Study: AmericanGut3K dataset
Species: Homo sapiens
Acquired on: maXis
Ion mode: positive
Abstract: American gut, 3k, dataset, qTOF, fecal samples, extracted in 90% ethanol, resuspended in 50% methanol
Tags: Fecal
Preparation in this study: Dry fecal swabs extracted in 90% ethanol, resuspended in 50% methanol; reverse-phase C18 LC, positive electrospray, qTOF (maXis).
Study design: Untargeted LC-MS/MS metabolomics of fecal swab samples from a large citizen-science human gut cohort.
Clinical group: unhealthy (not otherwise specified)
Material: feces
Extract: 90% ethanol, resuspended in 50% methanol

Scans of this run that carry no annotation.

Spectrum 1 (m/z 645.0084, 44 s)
    202.0884 : 64
    219.0543 : 59
    242.0375 : 48
    243.9864 : 55
    250.9564 : 52
    258.1026 : 61
    268.9821 : 93
    275.9283 : 57
    306.9404 : 48
    345.0862 : 52
    378.4532 : 57
    409.0744 : 64
    470.7784 : 43
    473.1335 : 43
    510.1125 : 48
    563.9709 : 57
    642.1949 : 59
    643.1769 : 100

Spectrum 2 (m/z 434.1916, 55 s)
    84.0807 : 4
    169.1026 : 6
    175.1143 : 5
    186.1648 : 4
    193.0426 : 4
    199.1082 : 4
    201.1169 : 5
    215.1852 : 4
    218.9395 : 5
    247.1436 : 5
    268.0487 : 4
    284.3033 : 4
    335.1687 : 4
    381.7391 : 4
    392.1844 : 7
    416.1771 : 11
    417.1370 : 4
    434.1901 : 100

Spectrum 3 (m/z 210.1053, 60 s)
    77.0578 : 17
    87.0427 : 58
    87.1032 : 6
    89.0579 : 35
    103.0378 : 69
    107.0723 : 7
    121.0518 : 8
    131.0734 : 10
    133.0837 : 12
    163.0962 : 100
    164.0934 : 20
    165.1085 : 7
    169.1378 : 7
    170.0198 : 8
    180.0303 : 9
    184.1198 : 11
    188.1077 : 10
    191.0916 : 15

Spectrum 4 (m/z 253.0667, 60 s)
    115.0484 : 11
    116.9616 : 7
    122.0541 : 9
    133.0884 : 9
    165.1251 : 6
    173.0255 : 6
    178.9135 : 9
    187.0757 : 11
    199.0374 : 6
    203.2256 : 7
    217.0499 : 10
    219.1083 : 7
    228.1336 : 12
    237.1695 : 8
    253.0644 : 100

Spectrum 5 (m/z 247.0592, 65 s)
    113.1139 : 22
    133.0201 : 19
    136.0965 : 26
    141.1066 : 39
    155.9743 : 23
    187.1109 : 42
    188.0726 : 20
    201.1192 : 29
    211.1093 : 18
    212.0926 : 63
    221.0613 : 18
    228.1415 : 18
    229.1235 : 38
    238.1022 : 29
    245.0626 : 100
    245.1101 : 18
    245.1912 : 18
    247.0582 : 57

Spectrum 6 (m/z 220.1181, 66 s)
    84.9615 : 6
    87.1040 : 5
    90.0539 : 29
    91.0405 : 6
    103.0736 : 4
    116.0321 : 12
    132.1009 : 8
    160.0991 : 6
    173.1281 : 12
    177.9560 : 6
    187.7885 : 8
    195.9913 : 7
    201.1250 : 9
    202.1106 : 25
    203.1052 : 6
    203.1229 : 7
    214.9307 : 5
    220.1154 : 100

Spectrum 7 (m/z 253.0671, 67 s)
    87.0987 : 7
    104.1077 : 7
    111.0787 : 8
    129.1006 : 15
    151.0336 : 6
    161.0972 : 6
    164.1142 : 6
    169.1358 : 5
    189.1005 : 6
    197.0462 : 10
    209.0749 : 7
    212.7609 : 6
    219.8772 : 6
    232.0610 : 8
    236.9376 : 8
    243.1684 : 12
    253.0681 : 100

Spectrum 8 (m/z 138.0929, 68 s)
    84.0442 : 7
    122.0717 : 8
    125.9647 : 4
    126.0431 : 16
    135.0480 : 19
    138.0898 : 100

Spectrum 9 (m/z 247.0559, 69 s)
    110.0223 : 12
    114.1026 : 12
    132.1009 : 17
    141.1011 : 18
    143.0327 : 14
    162.1004 : 12
    183.1119 : 11
    187.0427 : 21
    187.1073 : 36
    189.9919 : 18
    200.1389 : 17
    201.1398 : 13
    202.1226 : 13
    212.0841 : 21
    213.0910 : 12
    229.1217 : 50
    235.9566 : 17
    245.0621 : 100

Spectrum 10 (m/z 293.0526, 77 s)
    86.1003 : 8
    120.0787 : 13
    126.0996 : 7
    130.0666 : 7
    133.0189 : 14
    148.0522 : 6
    152.0335 : 6
    169.0393 : 8
    177.0414 : 14
    181.0353 : 12
    195.0352 : 8
    195.0519 : 8
    221.0717 : 7
    239.0806 : 13
    247.0585 : 9
    265.0585 : 100
    266.0634 : 16
    293.0504 : 6

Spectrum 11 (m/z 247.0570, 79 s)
    86.1008 : 29
    116.0321 : 20
    129.0722 : 19
    133.0110 : 22
    145.0240 : 18
    150.0351 : 20
    151.0538 : 20
    160.9864 : 20
    169.0373 : 22
    177.0396 : 39
    193.9465 : 27
    195.0487 : 23
    201.1232 : 42
    205.0375 : 20
    212.0994 : 31
    229.1183 : 19
    245.0628 : 74
    247.0575 : 100

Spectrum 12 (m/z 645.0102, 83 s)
    147.1153 : 28
    267.0909 : 36
    290.9221 : 29
    300.9642 : 36
    302.8545 : 34
    356.9932 : 45
    387.2384 : 40
    390.2497 : 55
    498.4654 : 48
    516.9785 : 34
    535.1473 : 48
    538.1774 : 38
    551.0217 : 45
    565.0083 : 60
    596.0953 : 29
    645.0098 : 100

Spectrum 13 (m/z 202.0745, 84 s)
    82.0666 : 61
    116.9692 : 100
    126.0561 : 87
    131.9729 : 71
    159.9499 : 89
    177.9762 : 89
    183.1452 : 63

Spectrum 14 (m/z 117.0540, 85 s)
    86.9754 : 100
    91.9547 : 83

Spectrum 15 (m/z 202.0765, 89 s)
    102.9453 : 34
    103.0777 : 51
    113.0992 : 45
    135.0025 : 55
    158.0830 : 34
    163.1433 : 71
    181.1078 : 26
    184.0997 : 32
    190.9590 : 32
    192.8884 : 28
    202.0742 : 100

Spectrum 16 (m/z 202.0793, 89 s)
    109.1008 : 41
    114.9704 : 100
    140.9524 : 46
    158.9840 : 35
    167.1062 : 41
    172.9533 : 54
    177.9515 : 48
    183.9332 : 43

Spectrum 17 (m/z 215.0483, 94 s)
    84.0769 : 50
    84.9578 : 42
    95.0468 : 52
    154.1248 : 54
    172.9515 : 50
    183.9102 : 48
    187.1129 : 100
    190.9841 : 52
    192.9510 : 42
    194.9492 : 65

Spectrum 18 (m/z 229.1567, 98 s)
    84.9596 : 9
    86.0963 : 8
    95.0880 : 8
    110.0710 : 8
    125.0811 : 8
    143.0278 : 9
    146.9605 : 8
    158.0273 : 8
    163.9415 : 9
    165.0445 : 9
    174.0979 : 12
    177.0844 : 8
    181.9478 : 10
    204.1193 : 11
    204.9673 : 8
    206.9901 : 11
    212.0929 : 12
    229.1552 : 100

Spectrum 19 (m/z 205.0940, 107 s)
    118.0648 : 6
    132.0782 : 5
    144.0827 : 4
    146.0603 : 22
    159.0919 : 7
    188.0701 : 100
    189.0735 : 9
    205.0967 : 11

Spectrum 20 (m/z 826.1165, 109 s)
    97.0102 : 5
    188.0690 : 19
    189.0740 : 5
    192.9902 : 5
    205.0985 : 26
    243.9406 : 4
    326.3001 : 4
    355.6671 : 5
    371.9774 : 6
    492.2250 : 5
    516.0831 : 4
    622.0283 : 100
    622.1213 : 6
    623.0326 : 14
    624.0312 : 5
    683.0124 : 4

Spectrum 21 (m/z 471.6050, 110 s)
    97.0294 : 9
    135.0273 : 10
    135.0688 : 9
    136.0609 : 20
    152.0564 : 100
    166.0079 : 8
    177.0346 : 10
    179.9950 : 11
    204.0930 : 10
    276.0173 : 9
    285.1307 : 11
    293.0546 : 15
    305.0900 : 11
    330.0554 : 11
    355.1257 : 8
    355.1884 : 9
    444.0983 : 9
    462.0969 : 17

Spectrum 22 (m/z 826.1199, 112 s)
    152.0520 : 8
    188.0687 : 30
    205.0977 : 25
    206.0979 : 6
    254.9438 : 4
    309.9630 : 6
    353.1820 : 5
    515.0833 : 5
    523.9337 : 5
    540.0060 : 7
    558.0231 : 8
    575.2003 : 6
    604.9954 : 5
    622.0302 : 100
    623.0268 : 11
    624.0256 : 6
    624.0681 : 6
    625.1233 : 5

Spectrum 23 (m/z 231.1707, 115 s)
    84.0395 : 4
    84.0836 : 6
    86.0966 : 51
    98.9747 : 5
    114.9686 : 4
    127.0716 : 4
    132.1011 : 18
    134.0353 : 5
    155.0911 : 7
    184.1309 : 6
    185.1668 : 21
    186.1668 : 5
    188.1260 : 5
    201.1254 : 5
    203.1816 : 6
    213.1725 : 6
    219.1054 : 6
    231.1719 : 100

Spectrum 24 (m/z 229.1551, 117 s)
    86.0961 : 78
    101.1099 : 7
    116.0690 : 69
    117.0758 : 6
    147.0837 : 7
    155.1083 : 24
    156.0772 : 8
    163.9357 : 10
    167.1416 : 8
    185.1628 : 9
    205.0297 : 8
    205.1299 : 19
    205.9724 : 8
    207.0889 : 9
    211.1160 : 8
    216.0787 : 8
    227.1285 : 7
    229.1561 : 100

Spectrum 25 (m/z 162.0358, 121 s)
    87.0464 : 8
    117.9770 : 7
    125.9647 : 8
    133.0335 : 5
    137.0539 : 6
    141.0212 : 10
    147.0201 : 11
    153.0336 : 27
    162.0362 : 100

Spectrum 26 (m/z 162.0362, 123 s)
    87.0434 : 7
    89.0541 : 7
    120.0235 : 8
    120.0775 : 5
    139.9808 : 6
    145.0612 : 7
    147.0641 : 7
    153.0308 : 26
    154.1935 : 9
    162.0362 : 100

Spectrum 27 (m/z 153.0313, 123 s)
    84.0142 : 8
    92.9865 : 8
    98.0135 : 11
    100.0318 : 14
    110.0360 : 8
    111.0188 : 16
    112.0269 : 9
    114.9703 : 7
    120.0263 : 18
    120.0449 : 9
    129.0273 : 10
    133.0142 : 24
    133.0343 : 93
    134.0313 : 9
    142.0409 : 42
    148.0368 : 11
    150.9902 : 16
    153.0311 : 100

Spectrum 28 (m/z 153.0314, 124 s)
    98.0142 : 13
    107.0181 : 30
    110.0573 : 9
    111.0129 : 11
    113.0163 : 12
    120.0263 : 29
    133.0339 : 100
    135.1649 : 6
    137.0575 : 11
    139.0389 : 17
    142.0364 : 21

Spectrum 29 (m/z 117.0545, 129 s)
    76.9307 : 100
    111.0259 : 49
    117.0550 : 34

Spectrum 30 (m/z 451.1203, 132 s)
    147.1177 : 10
    148.1153 : 5
    187.1075 : 15
    196.0646 : 6
    204.0864 : 5
    222.1275 : 6
    233.1470 : 6
    251.1143 : 6
    290.0876 : 7
    331.1717 : 7
    334.1969 : 5
    372.2112 : 7
    429.0600 : 5
    430.7163 : 5
    432.1581 : 5
    445.2359 : 5
    449.2195 : 16
    451.1198 : 100

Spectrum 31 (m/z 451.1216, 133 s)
    89.0621 : 4
    147.1140 : 4
    159.0741 : 7
    170.0634 : 4
    199.0702 : 4
    203.1115 : 4
    213.0938 : 4
    223.1516 : 4
    231.1023 : 4
    232.0970 : 4
    233.1148 : 5
    278.9942 : 4
    343.2160 : 8
    357.1277 : 4
    432.2178 : 4
    439.1552 : 4
    449.1796 : 6
    451.1215 : 100

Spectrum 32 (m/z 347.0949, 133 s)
    110.0746 : 11
    117.0509 : 7
    129.1098 : 9
    181.0632 : 7
    190.9494 : 8
    195.0551 : 8
    201.1248 : 11
    207.1460 : 8
    213.0913 : 8
    227.1733 : 7
    229.1454 : 6
    289.0902 : 20
    305.1049 : 6
    312.6653 : 9
    319.0197 : 7
    345.0983 : 10
    345.1928 : 9
    347.0981 : 100

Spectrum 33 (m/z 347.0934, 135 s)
    157.0949 : 8
    163.0248 : 9
    177.0452 : 31
    182.0750 : 15
    198.0737 : 8
    201.1334 : 10
    221.0703 : 12
    229.1271 : 17
    231.1542 : 10
    242.1002 : 8
    261.1039 : 9
    289.0880 : 21
    291.0760 : 31
    309.0429 : 8
    328.1263 : 9
    328.6659 : 10
    331.1704 : 9
    347.0950 : 100

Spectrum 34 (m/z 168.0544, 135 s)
    84.9586 : 1
    104.0298 : 1
    110.9751 : 1
    118.9999 : 1
    126.0432 : 12
    132.0489 : 1
    133.0348 : 2
    135.0487 : 3
    136.0443 : 1
    139.0525 : 10
    142.0380 : 1
    146.0428 : 2
    148.0571 : 17
    150.9944 : 1
    155.0199 : 1
    155.0465 : 4
    163.0259 : 3
    168.0540 : 100

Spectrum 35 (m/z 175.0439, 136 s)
    87.0435 : 2
    113.0346 : 3
    114.9705 : 3
    117.0392 : 1
    126.0439 : 6
    132.0421 : 2
    132.9807 : 1
    133.0352 : 5
    142.0386 : 3
    146.0402 : 20
    155.0459 : 28
    156.0488 : 2
    175.0439 : 100

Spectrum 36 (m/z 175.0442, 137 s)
    100.0285 : 1
    107.0184 : 1
    113.0366 : 1
    114.9727 : 1
    126.0422 : 4
    133.0327 : 6
    141.0471 : 1
    142.0390 : 3
    146.0406 : 13
    147.0444 : 1
    155.0466 : 23
    163.0281 : 1
    169.0010 : 1
    175.0438 : 100

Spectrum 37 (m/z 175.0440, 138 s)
    111.0209 : 1
    115.0053 : 1
    120.0243 : 1
    126.0443 : 2
    127.0307 : 1
    133.0333 : 7
    135.0502 : 2
    146.0412 : 14
    155.0459 : 20
    158.9542 : 1
    161.0507 : 1
    175.0440 : 100

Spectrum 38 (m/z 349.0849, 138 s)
    119.0893 : 2
    120.0657 : 2
    128.0316 : 2
    129.0999 : 2
    131.0355 : 2
    145.0187 : 2
    177.0421 : 7
    195.0533 : 4
    203.0564 : 6
    221.0691 : 10
    239.0803 : 2
    251.0777 : 2
    265.0550 : 3
    265.0973 : 3
    291.0758 : 10
    340.6718 : 2
    347.1688 : 17
    349.0858 : 100

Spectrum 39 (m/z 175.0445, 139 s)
    98.0110 : 1
    113.0360 : 1
    117.0393 : 1
    120.0239 : 1
    124.0267 : 1
    126.0449 : 4
    127.0212 : 1
    129.1043 : 1
    132.0437 : 1
    133.0126 : 1
    133.0349 : 3
    135.0493 : 1
    137.0388 : 1
    146.0419 : 11
    151.0323 : 1
    155.0471 : 15
    169.0023 : 1
    175.0445 : 100

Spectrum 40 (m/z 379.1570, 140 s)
    361.1471 : 100
    362.1492 : 12
    379.1579 : 14

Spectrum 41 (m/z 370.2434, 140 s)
    102.0537 : 5
    114.0899 : 5
    116.0763 : 6
    119.0902 : 5
    133.0860 : 4
    177.0520 : 4
    193.0788 : 5
    197.1109 : 8
    203.1017 : 5
    215.1318 : 4
    225.0444 : 4
    229.1548 : 8
    330.1110 : 6
    331.1297 : 5
    333.7371 : 7
    337.1437 : 8
    361.6683 : 11
    370.2420 : 100

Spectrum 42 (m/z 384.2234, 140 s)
    95.0852 : 9
    103.0381 : 13
    103.1201 : 11
    133.1007 : 9
    136.0714 : 17
    176.1253 : 10
    184.0824 : 10
    233.1447 : 10
    253.1676 : 11
    257.1041 : 14
    269.0895 : 9
    278.1294 : 10
    287.1296 : 10
    324.0740 : 9
    336.1524 : 11
    338.2108 : 10
    342.0290 : 9
    384.2228 : 100

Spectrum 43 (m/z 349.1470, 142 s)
    127.0422 : 9
    224.1538 : 9
    228.1751 : 8
    231.0743 : 9
    233.9949 : 6
    261.1329 : 35
    275.1065 : 17
    287.1122 : 6
    292.1590 : 10
    293.6783 : 7
    301.0474 : 8
    307.9954 : 6
    317.1323 : 7
    318.1949 : 7
    326.0109 : 8
    333.1363 : 10
    347.1659 : 18
    349.1450 : 100

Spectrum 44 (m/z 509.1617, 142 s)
    91.0314 : 7
    156.0667 : 8
    175.0841 : 5
    199.8931 : 9
    203.0762 : 6
    220.0608 : 9
    227.1224 : 7
    239.0900 : 10
    260.8795 : 7
    263.1273 : 10
    347.1676 : 6
    394.1785 : 7
    429.1723 : 43
    430.1657 : 7
    467.6872 : 6
    494.2378 : 6
    507.1606 : 7
    509.1668 : 100

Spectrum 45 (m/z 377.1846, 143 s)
    84.0399 : 45
    85.0284 : 49
    86.0948 : 40
    96.0811 : 38
    143.0808 : 38
    154.0831 : 40
    169.1193 : 41
    179.9941 : 40
    247.1198 : 41
    261.1275 : 88
    288.1363 : 62
    301.1682 : 42
    302.1058 : 60
    302.1651 : 63
    315.1224 : 100
    360.1577 : 44
    361.1492 : 77
    362.1362 : 47

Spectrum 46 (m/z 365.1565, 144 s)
    183.0878 : 2
    208.0609 : 3
    217.1212 : 2
    275.1124 : 4
    343.1671 : 2
    363.1258 : 13
    363.1609 : 40
    365.1580 : 100

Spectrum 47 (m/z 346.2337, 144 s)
    89.0592 : 40
    133.0854 : 46
    177.1123 : 16
    221.1375 : 4
    239.1485 : 4
    327.2010 : 100
    328.2041 : 33
    329.2067 : 6
    344.2285 : 7

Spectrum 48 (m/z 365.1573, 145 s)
    305.1577 : 8
    363.1622 : 100
    365.1611 : 13

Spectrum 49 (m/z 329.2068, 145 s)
    89.0595 : 87
    90.0626 : 6
    133.0854 : 100
    134.0893 : 9
    177.1118 : 37
    178.1160 : 5
    221.1379 : 10
    239.1483 : 8
    283.1740 : 5
    327.2011 : 97
    329.2053 : 5

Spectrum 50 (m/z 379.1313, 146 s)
    319.1350 : 20
    377.1416 : 100
    379.1319 : 23

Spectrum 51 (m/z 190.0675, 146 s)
    108.0342 : 1
    113.0342 : 1
    119.0027 : 1
    126.0445 : 6
    135.0500 : 3
    139.0506 : 10
    148.0570 : 6
    152.0624 : 3
    161.0650 : 32
    162.0678 : 1
    163.0290 : 3
    168.0567 : 5
    190.0673 : 100

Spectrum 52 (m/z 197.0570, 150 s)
    113.0356 : 2
    117.0380 : 2
    126.0438 : 3
    139.0531 : 5
    142.0372 : 2
    146.0432 : 6
    148.0570 : 2
    155.0476 : 4
    168.0549 : 41
    175.0968 : 2
    177.0451 : 2
    197.0571 : 100

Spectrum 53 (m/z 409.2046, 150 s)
    130.0479 : 2
    155.0531 : 1
    176.0018 : 2
    199.0615 : 2
    201.1257 : 2
    202.1415 : 2
    203.0850 : 2
    259.2367 : 1
    261.0988 : 1
    277.0690 : 2
    302.0587 : 2
    306.0401 : 2
    351.0674 : 2
    365.1557 : 2
    391.1930 : 32
    392.1931 : 11
    407.1874 : 12
    409.2038 : 100

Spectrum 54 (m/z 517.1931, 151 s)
    135.8785 : 6
    144.0635 : 5
    169.0874 : 6
    173.0916 : 6
    201.0452 : 5
    232.0219 : 5
    237.1331 : 7
    243.0117 : 7
    255.0326 : 5
    256.1435 : 5
    315.9881 : 5
    325.1301 : 8
    351.1210 : 5
    369.1680 : 5
    437.2364 : 100
    438.2381 : 13
    514.2522 : 12
    515.2139 : 7

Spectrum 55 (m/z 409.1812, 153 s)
    86.0946 : 1
    87.0998 : 1
    101.0628 : 1
    171.0944 : 1
    182.1521 : 1
    230.0336 : 1
    261.1302 : 1
    262.1548 : 1
    276.1166 : 1
    277.1173 : 2
    319.1331 : 2
    335.1681 : 1
    343.1413 : 1
    349.1888 : 2
    350.1865 : 1
    385.1103 : 1
    407.1887 : 19
    409.1828 : 100

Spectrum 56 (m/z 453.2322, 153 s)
    120.0821 : 3
    130.0618 : 1
    147.1081 : 2
    206.0880 : 1
    207.0529 : 3
    233.0743 : 2
    245.1183 : 1
    266.1799 : 1
    277.1023 : 2
    371.2275 : 2
    399.1976 : 2
    409.1753 : 9
    410.1764 : 2
    435.2172 : 19
    436.2280 : 5
    451.1720 : 2
    451.2159 : 6
    453.2310 : 100

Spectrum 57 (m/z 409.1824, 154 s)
    349.1825 : 12
    407.1887 : 100
    409.1840 : 20

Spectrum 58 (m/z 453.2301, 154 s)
    90.8957 : 1
    147.1149 : 2
    173.1288 : 1
    233.0692 : 1
    247.0466 : 1
    251.0785 : 1
    277.0984 : 2
    365.1553 : 1
    409.1723 : 9
    410.1829 : 2
    433.2265 : 1
    435.2191 : 22
    436.2224 : 5
    451.2114 : 1
    453.2307 : 100

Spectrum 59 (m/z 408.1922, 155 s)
    349.1832 : 51
    350.1847 : 9
    408.1921 : 100

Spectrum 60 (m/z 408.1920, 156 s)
    349.1831 : 48
    350.1855 : 9
    408.1922 : 100

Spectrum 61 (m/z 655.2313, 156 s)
    89.0595 : 9
    103.0375 : 13
    133.0852 : 12
    156.0112 : 20
    177.1116 : 6
    271.0319 : 28
    385.2062 : 100
    386.2098 : 16

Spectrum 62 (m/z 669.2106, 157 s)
    103.0381 : 19
    156.0111 : 48
    191.0905 : 7
    235.1158 : 7
    271.0310 : 100
    272.0337 : 11
    273.0268 : 8
    353.1799 : 14
    399.1853 : 60
    400.1895 : 10

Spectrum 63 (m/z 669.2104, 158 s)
    103.0384 : 14
    147.0648 : 7
    156.0108 : 38
    157.0128 : 5
    191.0903 : 6
    235.1199 : 8
    271.0315 : 100
    272.0326 : 11
    273.0283 : 10
    353.1804 : 11
    399.1858 : 55
    400.1873 : 10

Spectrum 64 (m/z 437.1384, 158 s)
    151.0264 : 1
    159.0334 : 1
    177.0443 : 2
    207.0544 : 2
    221.0681 : 1
    251.0816 : 2
    265.0963 : 2
    291.1057 : 2
    363.1686 : 2
    377.1632 : 1
    379.1254 : 5
    380.1344 : 1
    434.1690 : 1
    435.1458 : 3
    435.2196 : 27
    437.1400 : 100

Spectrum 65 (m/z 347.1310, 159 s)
    87.0424 : 2
    89.1060 : 2
    120.0782 : 2
    124.1099 : 2
    132.0878 : 2
    137.0636 : 2
    138.0867 : 2
    155.0680 : 1
    180.0764 : 2
    196.1020 : 2
    207.1329 : 2
    264.1306 : 2
    275.1102 : 2
    289.1256 : 10
    311.1296 : 2
    329.1174 : 2
    345.1093 : 2
    347.1306 : 100

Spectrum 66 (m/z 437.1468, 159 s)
    87.0450 : 6
    89.0589 : 9
    131.0784 : 4
    133.0870 : 3
    265.0960 : 2
    266.1581 : 3
    276.3351 : 2
    331.1741 : 3
    349.1714 : 4
    363.1553 : 3
    375.1606 : 4
    379.1299 : 6
    379.1975 : 5
    393.1452 : 3
    405.1729 : 8
    435.1437 : 4
    435.2202 : 51
    437.1403 : 100

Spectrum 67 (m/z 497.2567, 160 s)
    453.2015 : 3
    479.2459 : 19
    480.2446 : 4
    481.2469 : 2
    495.2355 : 4
    497.2569 : 100

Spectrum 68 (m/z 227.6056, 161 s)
    87.0431 : 4
    126.0425 : 15
    135.0491 : 6
    139.0502 : 24
    145.0167 : 10
    148.0562 : 7
    152.0578 : 6
    161.0660 : 54
    163.0286 : 29
    180.1019 : 12
    181.0416 : 8
    183.0771 : 61
    185.0694 : 4
    189.0407 : 9
    205.0911 : 100
    207.0543 : 61
    208.0993 : 8
    225.0622 : 6

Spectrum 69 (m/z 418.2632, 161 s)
    87.0431 : 5
    89.0593 : 99
    90.0627 : 25
    133.0854 : 100
    134.0891 : 36
    135.0925 : 4
    177.1117 : 43
    178.1157 : 22
    221.1366 : 9
    222.1402 : 6
    327.1998 : 4
    328.2044 : 5
    372.2299 : 6
    415.2508 : 12
    416.2567 : 90

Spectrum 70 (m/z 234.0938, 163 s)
    139.0531 : 4
    146.0398 : 3
    148.0569 : 4
    155.0457 : 3
    161.0654 : 21
    163.0276 : 4
    168.0543 : 3
    174.0715 : 6
    181.0403 : 3
    181.0597 : 2
    183.0777 : 18
    189.0473 : 2
    196.0872 : 4
    203.0759 : 4
    205.0900 : 21
    207.0524 : 2
    212.0819 : 2
    234.0941 : 100

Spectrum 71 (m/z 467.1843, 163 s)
    349.1828 : 5
    407.1888 : 18
    465.1945 : 100
    467.1898 : 10

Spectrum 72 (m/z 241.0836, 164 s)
    126.0443 : 3
    139.0521 : 9
    140.0289 : 2
    146.0417 : 10
    148.0552 : 3
    152.0604 : 2
    155.0471 : 3
    159.0499 : 4
    161.0639 : 13
    168.0539 : 17
    181.0641 : 7
    183.0775 : 4
    190.0679 : 14
    203.0749 : 11
    207.0552 : 2
    212.0807 : 18
    218.0803 : 6
    241.0836 : 100

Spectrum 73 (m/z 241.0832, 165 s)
    133.0166 : 2
    139.0526 : 7
    146.0414 : 12
    148.0564 : 4
    155.0461 : 7
    159.0497 : 7
    161.0639 : 12
    163.0249 : 4
    168.0543 : 22
    174.0748 : 2
    181.0620 : 8
    183.0779 : 12
    190.0671 : 10
    195.0582 : 2
    203.0744 : 13
    207.0539 : 3
    212.0806 : 19
    241.0834 : 100

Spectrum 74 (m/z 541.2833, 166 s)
    523.2725 : 23
    524.2744 : 7
    539.2670 : 3
    541.2839 : 100
